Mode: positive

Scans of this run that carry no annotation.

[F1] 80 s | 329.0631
[329.063, 999]; [84.081, 199];
[70.066, 190]; [187.145, 134];
[116.071, 120]; [86.097, 115];
[72.081, 111]; [146.027, 104];
[238.106, 87]; [175.076, 75]

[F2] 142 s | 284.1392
[284.140, 999]; [188.071, 93];
[268.107, 89]; [99.044, 83];
[265.142, 80]; [249.148, 67];
[70.065, 65]; [209.118, 61];
[146.060, 60]; [101.060, 58]

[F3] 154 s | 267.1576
[267.157, 999]; [249.148, 242];
[179.107, 183]; [99.044, 183];
[197.118, 141]; [167.107, 136];
[181.134, 133]; [109.065, 123];
[121.065, 123]; [135.081, 121]

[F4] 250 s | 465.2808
[465.282, 999]; [81.070, 194];
[245.138, 176]; [139.112, 157];
[166.086, 147]; [133.101, 147];
[125.096, 146]; [180.102, 145];
[119.086, 140]; [107.086, 137]

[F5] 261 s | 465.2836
[465.283, 999]; [81.070, 256];
[221.153, 184]; [159.117, 181];
[97.065, 172]; [297.168, 170];
[91.887, 170]; [109.101, 165];
[131.086, 153]; [119.086, 153]

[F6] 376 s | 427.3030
[427.303, 999]; [149.096, 138];
[165.091, 109]; [385.178, 102];
[91.888, 91]; [145.133, 84];
[386.182, 62]; [300.303, 52];
[329.029, 50]; [309.858, 50]
